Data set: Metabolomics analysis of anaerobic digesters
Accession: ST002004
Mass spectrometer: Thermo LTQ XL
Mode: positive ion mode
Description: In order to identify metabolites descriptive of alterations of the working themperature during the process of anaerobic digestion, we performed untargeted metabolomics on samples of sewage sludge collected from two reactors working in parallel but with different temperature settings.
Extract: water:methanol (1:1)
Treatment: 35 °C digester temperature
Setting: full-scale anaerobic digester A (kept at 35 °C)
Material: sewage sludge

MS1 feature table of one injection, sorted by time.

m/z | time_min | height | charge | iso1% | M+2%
665.221 | 16.16 | 1.5e4 | - | - | -
325.072 | 16.16 | 1.1e4 | - | - | -
204.141 | 16.16 | 1.1e4 | - | - | -
200.105 | 16.16 | 9.5e3 | - | - | -
356.472 | 16.16 | 9.4e3 | - | - | -
193.143 | 16.18 | 1.2e4 | - | - | -
274.274 | 16.18 | 1.0e4 | - | - | -
194.624 | 16.18 | 9.2e3 | - | - | -
207.159 | 16.18 | 9.1e3 | - | - | -
256.952 | 16.19 | 1.1e4 | - | - | -
199.180 | 16.19 | 9.3e3 | - | - | -
166.113 | 16.21 | 9.0e3 | - | - | -
98.975 | 16.22 | 3.0e4 | - | - | -
168.122 | 16.24 | 1.5e4 | - | - | -
164.120 | 16.24 | 1.1e4 | - | - | -
83.060 | 16.24 | 8.6e3 | - | - | -
158.986 | 16.25 | 2.1e4 | - | - | -
87.091 | 16.27 | 1.1e5 | - | - | -
277.478 | 16.27 | 1.2e4 | - | - | -
241.528 | 16.27 | 9.8e3 | - | - | -
165.109 | 16.28 | 1.4e5 | - | - | -
508.331 | 16.28 | 8.1e3 | - | - | -
656.015 | 16.30 | 3.7e4 | - | - | -
673.424 | 16.30 | 1.2e4 | - | - | -
268.098 | 16.31 | 1.5e4 | - | - | -
279.159 | 16.33 | 2.6e4 | - | - | -
114.892 | 16.33 | 1.3e4 | - | - | -
222.027 | 16.33 | 1.0e4 | - | - | -
436.944 | 16.33 | 8.0e3 | - | - | -
647.008 | 16.34 | 1.3e4 | - | - | -
114.091 | 16.36 | 1.5e4 | - | - | -
199.001 | 16.37 | 1.3e4 | - | - | -
223.010 | 16.37 | 9.5e3 | - | - | -
98.975 | 16.39 | 2.2e4 | - | - | -
458.349 | 16.39 | 2.2e4 | - | - | -
146.094 | 16.39 | 1.4e4 | - | - | -
177.007 | 16.39 | 1.1e4 | - | - | -
242.087 | 16.39 | 1.0e4 | - | - | -
257.968 | 16.39 | 9.1e3 | - | - | -
287.116 | 16.40 | 7.7e4 | - | - | -
172.152 | 16.40 | 9.1e3 | - | - | -
96.921 | 16.42 | 1.3e4 | - | - | -
88.075 | 16.43 | 1.0e5 | - | - | -
256.939 | 16.43 | 1.6e4 | - | - | -
204.141 | 16.43 | 1.5e4 | - | - | -
223.005 | 16.43 | 1.3e4 | - | - | -
150.094 | 16.43 | 1.0e4 | - | - | -
415.325 | 16.43 | 8.5e3 | - | - | -
165.109 | 16.45 | 1.7e5 | - | - | -
117.113 | 16.45 | 1.6e4 | - | - | -
256.951 | 16.45 | 1.2e4 | - | - | -
325.072 | 16.45 | 1.2e4 | - | - | -
200.013 | 16.45 | 1.0e4 | - | - | -
523.302 | 16.46 | 3.3e4 | - | - | -
243.287 | 16.46 | 1.3e4 | - | - | -
435.251 | 16.48 | 1.6e4 | - | - | -
104.992 | 16.49 | 1.5e4 | - | - | -
200.018 | 16.50 | 2.9e4 | - | - | -
166.113 | 16.50 | 1.3e4 | - | - | -
217.104 | 16.50 | 1.2e4 | - | - | -
664.819 | 16.50 | 1.2e4 | - | - | -
267.171 | 16.50 | 9.2e3 | - | - | -
130.158 | 16.52 | 1.2e5 | - | - | -
176.139 | 16.52 | 3.0e4 | - | - | -
105.042 | 16.52 | 2.2e4 | - | - | -
158.984 | 16.52 | 1.8e4 | - | - | -
480.279 | 16.52 | 1.3e4 | - | - | -
286.107 | 16.52 | 1.1e4 | - | - | -
193.143 | 16.52 | 1.0e4 | - | - | -
199.180 | 16.52 | 1.0e4 | - | - | -
124.087 | 16.52 | 9.8e3 | - | - | -
239.105 | 16.52 | 8.2e3 | - | - | -
118.086 | 16.53 | 1.9e4 | - | - | -
104.107 | 16.53 | 1.6e4 | - | - | -
166.113 | 16.53 | 1.0e4 | - | - | -
158.996 | 16.56 | 3.1e5 | - | - | -
155.154 | 16.56 | 9.5e3 | - | - | -
83.060 | 16.56 | 9.1e3 | - | - | -
131.162 | 16.58 | 1.1e4 | - | - | -
274.273 | 16.61 | 1.1e4 | - | - | -
114.892 | 16.61 | 1.0e4 | - | - | -
181.979 | 16.61 | 8.8e3 | - | - | -
200.019 | 16.62 | 2.8e4 | - | - | -
105.042 | 16.64 | 2.5e4 | - | - | -
139.986 | 16.64 | 8.1e3 | - | - | -
74.096 | 16.65 | 1.5e5 | - | - | -
287.116 | 16.65 | 7.2e4 | - | - | -
120.966 | 16.65 | 6.7e4 | - | - | -
98.975 | 16.65 | 4.1e4 | - | - | -
391.284 | 16.67 | 1.5e4 | - | - | -
268.097 | 16.68 | 2.2e4 | - | - | -
199.001 | 16.68 | 1.1e4 | - | - | -
302.305 | 16.68 | 1.1e4 | - | - | -
305.157 | 16.68 | 7.9e3 | - | - | -
286.120 | 16.70 | 1.6e4 | - | - | -
277.477 | 16.70 | 1.2e4 | - | - | -
177.006 | 16.70 | 1.1e4 | - | - | -
200.030 | 16.70 | 9.6e3 | - | - | -
241.528 | 16.70 | 9.3e3 | - | - | -
212.087 | 16.70 | 8.5e3 | - | - | -
200.042 | 16.71 | 1.3e4 | - | - | -
458.349 | 16.73 | 1.6e4 | - | - | -
146.094 | 16.73 | 1.6e4 | - | - | -
242.087 | 16.73 | 1.2e4 | - | - | -
474.974 | 16.73 | 1.2e4 | - | - | -
167.110 | 16.73 | 9.4e3 | - | - | -
306.263 | 16.74 | 9.0e3 | - | - | -
158.985 | 16.76 | 1.7e4 | - | - | -
228.493 | 16.76 | 1.2e4 | - | - | -
164.106 | 16.77 | 4.1e4 | - | - | -
286.108 | 16.77 | 1.2e4 | - | - | -
79.990 | 16.77 | 1.1e4 | - | - | -
267.172 | 16.77 | 9.2e3 | - | - | -
87.091 | 16.79 | 6.1e4 | - | - | -
98.975 | 16.79 | 1.8e4 | - | - | -
104.107 | 16.79 | 1.5e4 | - | - | -
167.963 | 16.80 | 1.7e4 | - | - | -
104.992 | 16.82 | 2.1e4 | - | - | -
664.619 | 16.82 | 1.4e4 | - | - | -
288.117 | 16.82 | 1.2e4 | - | - | -
262.981 | 16.82 | 1.2e4 | - | - | -
611.355 | 16.82 | 9.4e3 | - | - | -
307.488 | 16.82 | 8.1e3 | - | - | -
286.106 | 16.85 | 9.9e3 | - | - | -
240.015 | 16.85 | 9.6e3 | - | - | -
655.614 | 16.85 | 9.2e3 | - | - | -
459.350 | 16.85 | 8.8e3 | - | - | -
326.066 | 16.86 | 1.7e4 | - | - | -
164.120 | 16.86 | 9.8e3 | - | - | -
114.091 | 16.88 | 1.5e4 | - | - | -
60.057 | 16.88 | 1.4e4 | - | - | -
165.109 | 16.89 | 1.7e5 | - | - | -
153.090 | 16.89 | 1.2e4 | - | - | -
330.897 | 16.89 | 1.1e4 | - | - | -
180.994 | 16.89 | 8.5e3 | - | - | -
183.061 | 16.91 | 1.4e4 | - | - | -
664.419 | 16.91 | 1.3e4 | - | - | -
177.007 | 16.91 | 8.4e3 | - | - | -
158.996 | 16.92 | 2.7e5 | - | - | -
206.991 | 16.92 | 1.7e4 | - | - | -
204.141 | 16.92 | 1.4e4 | - | - | -
358.367 | 16.92 | 1.0e4 | - | - | -
164.103 | 16.94 | 1.9e4 | - | - | -
325.072 | 16.94 | 1.8e4 | - | - | -
274.273 | 16.94 | 9.0e3 | - | - | -
166.114 | 16.95 | 1.2e4 | - | - | -
287.116 | 16.97 | 7.2e4 | - | - | -
118.086 | 16.97 | 2.3e4 | - | - | -
181.979 | 16.97 | 1.1e4 | - | - | -
356.472 | 16.97 | 8.5e3 | - | - | -
298.994 | 16.98 | 1.2e4 | - | - | -
165.965 | 17.00 | 2.4e4 | - | - | -
286.120 | 17.00 | 1.3e4 | - | - | -
159.999 | 17.00 | 9.8e3 | - | - | -
200.031 | 17.00 | 9.7e3 | - | - | -
420.279 | 17.00 | 8.4e3 | - | - | -
79.991 | 17.01 | 1.2e4 | - | - | -
524.305 | 17.01 | 9.5e3 | - | - | -
256.946 | 17.01 | 9.4e3 | - | - | -
218.033 | 17.02 | 2.5e5 | - | - | -
98.975 | 17.02 | 2.7e4 | - | - | -
200.042 | 17.02 | 1.0e4 | - | - | -
146.099 | 17.02 | 9.6e3 | - | - | -
192.141 | 17.04 | 4.6e4 | 1 | 19 | -
502.372 | 17.04 | 2.4e4 | - | - | -
664.820 | 17.04 | 1.7e4 | - | - | -
256.939 | 17.04 | 1.4e4 | - | - | -
241.528 | 17.04 | 1.2e4 | - | - | -
682.428 | 17.04 | 1.1e4 | - | - | -
391.224 | 17.04 | 9.1e3 | - | - | -
165.109 | 17.05 | 1.8e5 | - | - | -
144.981 | 17.05 | 3.7e4 | - | - | -
124.094 | 17.05 | 2.6e4 | - | - | -
384.082 | 17.05 | 2.4e4 | - | - | -
112.896 | 17.05 | 2.0e4 | - | - | -
208.990 | 17.05 | 1.6e4 | - | - | -
139.991 | 17.05 | 1.2e4 | - | - | -
124.086 | 17.05 | 1.0e4 | - | - | -
153.089 | 17.05 | 9.7e3 | - | - | -
287.116 | 17.07 | 8.1e4 | - | - | -
105.042 | 17.07 | 1.5e4 | - | - | -
611.355 | 17.07 | 9.4e3 | - | - | -
109.076 | 17.07 | 7.9e3 | - | - | -
77.071 | 17.08 | 2.5e4 | - | - | -
163.132 | 17.08 | 1.2e4 | - | - | -
139.992 | 17.08 | 1.0e4 | - | - | -
117.113 | 17.10 | 1.8e4 | - | - | -
164.079 | 17.10 | 1.0e4 | - | - | -
673.424 | 17.11 | 1.8e4 | - | - | -
131.162 | 17.13 | 1.0e4 | - | - | -
204.994 | 17.14 | 3.4e4 | - | - | -
411.321 | 17.16 | 8.9e3 | - | - | -
287.116 | 17.17 | 6.8e4 | - | - | -
114.091 | 17.17 | 1.7e4 | - | - | -
267.172 | 17.17 | 1.3e4 | - | - | -
464.305 | 17.17 | 8.2e3 | - | - | -
98.975 | 17.19 | 2.2e4 | - | - | -
153.090 | 17.19 | 1.1e4 | - | - | -
159.999 | 17.19 | 8.9e3 | - | - | -
164.140 | 17.20 | 9.0e3 | - | - | -
